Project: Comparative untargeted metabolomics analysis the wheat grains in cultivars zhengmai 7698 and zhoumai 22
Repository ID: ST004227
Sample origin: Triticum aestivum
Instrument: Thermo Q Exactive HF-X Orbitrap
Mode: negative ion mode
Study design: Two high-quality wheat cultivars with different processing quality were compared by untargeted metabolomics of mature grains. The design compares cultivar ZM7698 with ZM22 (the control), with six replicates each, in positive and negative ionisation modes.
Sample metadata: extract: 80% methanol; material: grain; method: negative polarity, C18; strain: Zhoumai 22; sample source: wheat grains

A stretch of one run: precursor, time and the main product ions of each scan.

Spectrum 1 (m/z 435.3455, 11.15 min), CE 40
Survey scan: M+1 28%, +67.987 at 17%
peak,mass/charge,RelativeIntensity %
1,50.0161,5
2,78.9581,6
3,99.0305,5
4,152.9960,9
5,177.0362,5
6,300.9725,27
7,301.0152,18
8,309.0544,7
9,367.3583,100
10,435.3474,91

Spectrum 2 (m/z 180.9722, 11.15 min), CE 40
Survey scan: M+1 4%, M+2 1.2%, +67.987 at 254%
peak,mass/charge,RelativeIntensity %
1,71.0132,1
2,89.0239,1
3,101.0243,1
4,112.9845,100
5,149.0086,3
6,166.0285,1

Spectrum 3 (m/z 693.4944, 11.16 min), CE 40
peak,mass/charge,RelativeIntensity %
1,78.9579,100
2,96.9689,15
3,142.1871,13
4,152.9951,90
5,214.9287,11
6,277.2171,90
7,279.2327,87
8,285.2171,12
9,300.9803,88
10,393.9216,12
11,413.2145,35
12,415.2318,33
13,431.2233,18

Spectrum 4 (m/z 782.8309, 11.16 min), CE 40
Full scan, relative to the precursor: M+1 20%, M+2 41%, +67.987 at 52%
peak,mass/charge,RelativeIntensity %
1,61.9728,27
2,182.7895,27
3,284.1570,33
4,300.9686,100
5,301.0104,92
6,468.4823,28
7,557.4553,34
8,710.8094,57

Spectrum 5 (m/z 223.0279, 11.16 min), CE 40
peak,mass/charge,RelativeIntensity %
1,74.9896,7
2,93.0012,2
3,112.9856,1
4,149.0087,7
5,182.9891,1
6,202.9955,1
7,206.9966,4
8,215.0931,2
9,223.0279,100

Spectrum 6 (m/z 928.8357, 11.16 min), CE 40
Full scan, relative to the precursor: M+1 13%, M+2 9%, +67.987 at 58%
peak,mass/charge,RelativeIntensity %
1,71.0265,31
2,256.9613,34
3,300.9740,100
4,301.0143,50
5,331.2187,35

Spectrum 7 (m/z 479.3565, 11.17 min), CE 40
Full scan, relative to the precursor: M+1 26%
peak,mass/charge,RelativeIntensity %
1,64.9454,3
2,138.9104,4
3,148.1638,3
4,206.9001,13
5,274.8896,8
6,301.0007,23
7,337.1896,10
8,342.8780,6
9,351.2037,6
10,479.3571,100

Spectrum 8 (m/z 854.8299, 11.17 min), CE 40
peak,mass/charge,RelativeIntensity %
1,72.9631,27
2,300.9440,56
3,301.0069,100
4,301.0688,38
5,380.2841,31
6,506.7921,36
7,849.4569,32

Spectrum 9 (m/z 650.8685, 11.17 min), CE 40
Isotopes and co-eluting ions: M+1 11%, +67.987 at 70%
peak,mass/charge,RelativeIntensity %
1,53.9580,16
2,87.9980,20
3,174.9564,42
4,300.9655,42
5,301.0064,100
6,478.7388,25
7,627.1744,22

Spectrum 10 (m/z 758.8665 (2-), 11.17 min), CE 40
peak,mass/charge,RelativeIntensity %
1,110.2544,4
2,139.7115,4
3,152.9950,46
4,255.2327,100
5,279.2334,29
6,300.9672,9
7,301.0096,17
8,327.8353,5
9,391.2266,13
10,409.2393,6
11,433.5791,5
12,671.4663,67
13,711.8163,7
14,712.5338,12
15,885.8377,5
16,1241.3490,5
17,1305.7465,5

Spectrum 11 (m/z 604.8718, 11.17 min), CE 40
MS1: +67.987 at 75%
peak,mass/charge,RelativeIntensity %
1,162.9232,9
2,163.8406,9
3,207.8095,10
4,214.2552,100
5,259.1955,9
6,301.0061,31
7,457.2526,10

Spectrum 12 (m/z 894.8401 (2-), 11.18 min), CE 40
peak,mass/charge,RelativeIntensity %
1,173.9389,20
2,301.0044,100
3,311.0968,19
4,553.8146,21
5,710.3686,39
6,906.6470,22
7,1465.0270,25
8,1492.3134,22

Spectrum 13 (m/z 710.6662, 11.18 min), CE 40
peak,mass/charge,RelativeIntensity %
1,123.9421,10
2,124.0755,11
3,215.2381,100
4,215.2635,23
5,279.2364,39
6,280.2414,37
7,300.9902,45
8,355.4174,12
9,365.3836,17
10,407.0941,14
11,411.3881,14
12,710.6707,68

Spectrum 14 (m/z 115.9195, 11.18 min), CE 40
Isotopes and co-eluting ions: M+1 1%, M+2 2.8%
peak,mass/charge,RelativeIntensity %
1,61.5742,8
2,62.4586,8
3,62.4616,12
4,62.8616,7
5,99.9249,15
6,104.1697,8
7,115.9196,100

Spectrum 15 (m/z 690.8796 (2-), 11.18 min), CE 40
peak,mass/charge,RelativeIntensity %
1,104.2805,26
2,112.9839,41
3,118.9946,22
4,126.1857,24
5,136.3952,27
6,300.9716,100
7,301.0150,69
8,337.0038,27
9,529.0118,25
10,711.0153,45
11,1136.2776,28
12,1319.7676,27

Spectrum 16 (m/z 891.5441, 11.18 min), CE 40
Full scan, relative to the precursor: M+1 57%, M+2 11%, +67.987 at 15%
peak,mass/charge,RelativeIntensity %
1,300.9904,100
2,384.2818,18
3,483.8336,17
4,613.7536,19
5,634.7850,18
6,869.1161,19

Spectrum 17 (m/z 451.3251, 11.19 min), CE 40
peak,mass/charge,RelativeIntensity %
1,110.9746,53
2,124.0115,4
3,178.9624,29
4,196.8093,4
5,300.9712,13
6,318.7905,5
7,323.1736,11
8,337.1888,8
9,383.3522,19
10,451.3257,100

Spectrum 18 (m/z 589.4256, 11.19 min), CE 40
peak,mass/charge,RelativeIntensity %
1,112.9613,1
2,112.9845,100
3,133.0296,1
4,180.9724,18
5,248.9604,49
6,300.9819,4
7,316.9478,27
8,384.9355,3
9,589.4259,4

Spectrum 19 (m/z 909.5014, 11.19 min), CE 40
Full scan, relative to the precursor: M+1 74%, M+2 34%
peak,mass/charge,RelativeIntensity %
1,120.8965,27
2,188.1012,27
3,300.9453,47
4,301.0080,100
5,597.9770,31

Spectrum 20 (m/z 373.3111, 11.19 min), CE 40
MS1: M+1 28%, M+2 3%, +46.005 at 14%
peak,mass/charge,RelativeIntensity %
1,81.0342,2
2,122.0376,1
3,300.9970,3
4,331.3006,5
5,357.0178,1
6,373.3111,100

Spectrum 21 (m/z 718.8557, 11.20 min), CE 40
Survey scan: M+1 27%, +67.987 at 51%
peak,mass/charge,RelativeIntensity %
1,51.2212,6
2,53.4647,6
3,62.4254,8
4,146.1970,8
5,147.2072,8
6,214.3246,100
7,223.7614,7
8,301.0048,18
9,309.1357,7

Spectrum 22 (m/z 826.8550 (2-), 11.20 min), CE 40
peak,mass/charge,RelativeIntensity %
1,175.1544,13
2,221.6314,21
3,221.6529,30
4,251.0057,12
5,279.2331,100
6,280.2364,53
7,281.2409,31
8,300.9586,26
9,301.0104,40
10,766.5422,84

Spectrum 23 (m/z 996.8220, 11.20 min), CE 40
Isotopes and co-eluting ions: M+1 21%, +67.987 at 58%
peak,mass/charge,RelativeIntensity %
1,260.3102,26
2,300.9710,100
3,301.0146,72
4,339.9208,29
5,710.2315,45

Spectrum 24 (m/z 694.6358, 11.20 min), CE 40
peak,mass/charge,RelativeIntensity %
1,78.9583,35
2,152.9959,34
3,255.2382,12
4,279.2351,16
5,280.2394,16
6,300.9724,45
7,301.0158,30
8,351.3660,19
9,395.3563,12
10,694.6361,100

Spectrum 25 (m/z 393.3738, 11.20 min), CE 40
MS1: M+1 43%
peak,mass/charge,RelativeIntensity %
1,115.9206,3
2,218.0748,11
3,218.1003,6
4,296.9539,3
5,300.9741,5
6,301.0083,5
7,393.3744,100

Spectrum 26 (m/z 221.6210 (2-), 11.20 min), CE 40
peak,mass/charge,RelativeIntensity %
1,53.6899,13
2,55.9755,13
3,60.0505,14
4,61.0028,14
5,62.4915,35
6,79.0914,14
7,92.8208,15
8,124.1589,13
9,154.9935,55
10,194.4697,14
11,200.9986,29
12,300.9926,100
13,408.9565,19

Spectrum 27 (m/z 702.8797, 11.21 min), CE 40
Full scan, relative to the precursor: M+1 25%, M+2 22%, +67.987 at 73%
peak,mass/charge,RelativeIntensity %
1,59.1805,15
2,62.2586,18
3,62.4724,39
4,62.4755,18
5,68.0055,19
6,89.4561,18
7,119.0305,18
8,300.9791,100

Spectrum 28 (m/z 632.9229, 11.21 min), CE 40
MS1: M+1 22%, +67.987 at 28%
peak,mass/charge,RelativeIntensity %
1,75.0325,13
2,121.9877,13
3,300.9934,100
4,435.0805,16
5,476.4253,14
6,551.0865,13

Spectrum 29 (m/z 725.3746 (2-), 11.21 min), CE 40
peak,mass/charge,RelativeIntensity %
1,103.1445,7
2,111.8842,9
3,112.9846,100
4,180.9714,21
5,248.9601,24
6,283.2644,10
7,300.9880,63
8,316.9108,11
9,316.9484,50
10,351.2521,12
11,384.9349,31
12,452.9263,10
13,493.9482,9
14,671.5696,8
15,709.5278,19
16,709.6547,15

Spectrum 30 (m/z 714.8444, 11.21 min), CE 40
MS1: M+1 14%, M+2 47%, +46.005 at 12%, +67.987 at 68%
peak,mass/charge,RelativeIntensity %
1,124.0311,9
2,167.0717,10
3,213.8543,48
4,213.8807,100
5,255.2346,19
6,279.2363,12
7,300.9849,40
8,526.1533,9
9,650.2455,10
10,692.7061,10

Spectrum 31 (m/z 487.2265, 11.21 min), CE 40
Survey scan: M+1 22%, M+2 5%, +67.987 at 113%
peak,mass/charge,RelativeIntensity %
1,72.9397,3
2,112.9845,93
3,180.9735,7
4,187.9407,4
5,250.9915,4
6,283.2646,79
7,301.0023,24
8,351.2516,100

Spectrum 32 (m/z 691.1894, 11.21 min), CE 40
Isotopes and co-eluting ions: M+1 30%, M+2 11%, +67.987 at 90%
peak,mass/charge,RelativeIntensity %
1,71.9741,29
2,83.0698,28
3,105.9662,25
4,112.9857,100
5,131.9832,30
6,253.2249,30
7,300.9741,78
8,377.7667,37
9,434.3542,29

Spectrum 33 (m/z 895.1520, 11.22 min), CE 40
peak,mass/charge,RelativeIntensity %
1,69.9437,9
2,127.1259,8
3,213.9901,67
4,214.0162,100
5,301.0105,26

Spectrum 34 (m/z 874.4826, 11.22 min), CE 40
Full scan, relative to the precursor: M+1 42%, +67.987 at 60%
peak,mass/charge,RelativeIntensity %
1,75.9384,24
2,80.9924,28
3,128.0593,26
4,186.1275,26
5,193.8831,28
6,202.1172,29
7,300.9713,100
8,301.0153,75
9,429.9012,27
10,711.0167,39
11,711.1409,49
12,816.7658,37

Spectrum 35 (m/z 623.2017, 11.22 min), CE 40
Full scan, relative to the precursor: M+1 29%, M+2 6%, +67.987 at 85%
peak,mass/charge,RelativeIntensity %
1,50.0484,10
2,112.9848,100
3,113.0107,15
4,170.8081,11
5,248.9626,19
6,283.2672,20
7,301.0058,17
8,351.2568,45

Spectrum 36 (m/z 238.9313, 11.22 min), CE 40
peak,mass/charge,RelativeIntensity %
1,74.9894,6
2,91.0208,7
3,93.0010,1
4,102.9556,57
5,112.9845,6
6,149.0099,3
7,206.9984,2
8,218.9885,2
9,222.9923,2
10,223.0047,4
11,223.0278,100

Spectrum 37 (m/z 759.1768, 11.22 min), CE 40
peak,mass/charge,RelativeIntensity %
1,78.9585,65
2,112.9854,38
3,152.9965,69
4,255.2359,77
5,279.2356,37
6,300.9682,91
7,301.0127,100
8,391.2300,35
9,492.2043,25
10,523.0269,23
11,671.4721,42
12,710.3149,29
13,710.4273,38

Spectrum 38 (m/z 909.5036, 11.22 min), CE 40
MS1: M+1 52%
peak,mass/charge,RelativeIntensity %
1,136.1503,23
2,191.9661,20
3,228.1776,24
4,301.0070,100
5,372.8214,19
6,419.9756,23
7,507.8327,25
8,512.1246,26
9,598.6954,23
10,710.5469,31
11,713.7534,22

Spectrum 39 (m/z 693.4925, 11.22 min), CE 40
peak,mass/charge,RelativeIntensity %
1,56.0651,13
2,78.9578,68
3,84.0779,14
4,96.9685,14
5,152.9947,66
6,277.2181,69
7,279.2329,95
8,300.9846,100
9,413.2109,34
10,415.2293,32
11,497.9521,18
12,517.1544,15
13,596.9980,20
14,614.7015,16

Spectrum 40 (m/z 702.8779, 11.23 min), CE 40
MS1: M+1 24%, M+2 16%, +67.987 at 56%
peak,mass/charge,RelativeIntensity %
1,52.9213,30
2,102.9973,31
3,137.8416,29
4,300.9807,100
5,301.0153,40
6,473.2632,36

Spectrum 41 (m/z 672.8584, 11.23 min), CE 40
peak,mass/charge,RelativeIntensity %
1,78.9585,96
2,152.9967,100
3,157.8279,33
4,231.8292,25
5,255.2362,92
6,256.2393,84
7,300.9767,56
8,301.0394,26
9,391.2300,42
10,392.2316,37
11,430.6615,32
12,555.0740,29
13,615.5974,27

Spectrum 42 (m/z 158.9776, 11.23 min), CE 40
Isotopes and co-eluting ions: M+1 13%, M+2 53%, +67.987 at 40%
peak,mass/charge,RelativeIntensity %
1,70.9977,7
2,86.9926,12
3,102.9876,31
4,114.9876,10
5,117.0047,1
6,130.9536,1
7,130.9826,100
8,144.9983,3
9,158.9775,8

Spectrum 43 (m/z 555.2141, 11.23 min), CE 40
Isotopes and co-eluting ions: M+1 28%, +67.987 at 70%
peak,mass/charge,RelativeIntensity %
1,58.9703,2
2,112.9844,100
3,137.9740,2
4,164.0053,2
5,180.9719,15
6,248.9646,6
7,283.2644,47
8,300.9852,9
9,351.2517,65
10,400.2365,2
11,419.2390,11
12,487.2340,3

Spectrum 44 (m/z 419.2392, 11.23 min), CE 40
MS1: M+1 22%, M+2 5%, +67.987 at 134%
peak,mass/charge,RelativeIntensity %
1,65.9520,3
2,110.0443,3
3,112.9845,66
4,128.9637,2
5,158.1801,3
6,250.7673,3
7,283.2643,72
8,300.9875,22
9,351.2517,100
10,373.3131,6

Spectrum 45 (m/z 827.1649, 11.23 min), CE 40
peak,mass/charge,RelativeIntensity %
1,136.9214,13
2,150.8132,13
3,178.0241,15
4,279.2339,25
5,300.9630,39
6,301.0063,100
7,326.1095,16
8,335.6747,14
9,424.3068,14
10,711.3768,44

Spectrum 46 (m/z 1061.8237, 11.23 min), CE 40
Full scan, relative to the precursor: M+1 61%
peak,mass/charge,RelativeIntensity %
1,77.8980,7
2,99.1249,7
3,182.8998,7
4,279.2334,53
5,283.2646,100
6,300.9876,52
7,710.4857,16
8,732.1357,9
9,790.5199,10

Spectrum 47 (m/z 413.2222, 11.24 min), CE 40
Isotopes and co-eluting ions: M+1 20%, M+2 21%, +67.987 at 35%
peak,mass/charge,RelativeIntensity %
1,63.9180,2
2,118.9664,7
3,146.9620,7
4,160.9775,7
5,283.2670,3
6,301.0032,3
7,319.9974,3
8,381.2022,9
9,383.2113,13
10,385.2318,5
11,397.1927,4
12,413.2226,100

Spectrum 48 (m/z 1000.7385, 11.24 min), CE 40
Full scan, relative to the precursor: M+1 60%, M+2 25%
peak,mass/charge,RelativeIntensity %
1,78.9578,14
2,152.9964,3
3,270.2247,3
4,279.2328,100
5,300.9653,9
6,301.0096,12
7,538.2129,3
8,608.9337,3
9,709.9034,8
10,819.4826,3
11,1000.7390,60

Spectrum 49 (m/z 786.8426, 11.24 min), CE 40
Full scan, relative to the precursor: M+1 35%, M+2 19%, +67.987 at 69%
peak,mass/charge,RelativeIntensity %
1,66.0354,17
2,115.9931,18
3,159.1625,19
4,181.9917,20
5,254.1741,20
6,300.9756,100
7,301.0173,40
8,311.2892,21
9,505.6540,20
10,658.3973,21
11,687.2044,20
12,710.2171,43

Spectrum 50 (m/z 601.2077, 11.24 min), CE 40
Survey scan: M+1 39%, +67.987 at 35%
peak,mass/charge,RelativeIntensity %
1,62.4827,45
2,67.3168,17
3,144.8299,16
4,177.4520,19
5,300.9979,100
6,379.2341,17

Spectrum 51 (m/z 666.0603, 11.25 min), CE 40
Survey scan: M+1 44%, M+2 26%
peak,mass/charge,RelativeIntensity %
1,198.0415,14
2,291.9343,13
3,300.9873,100
4,333.0161,13
5,666.0684,23
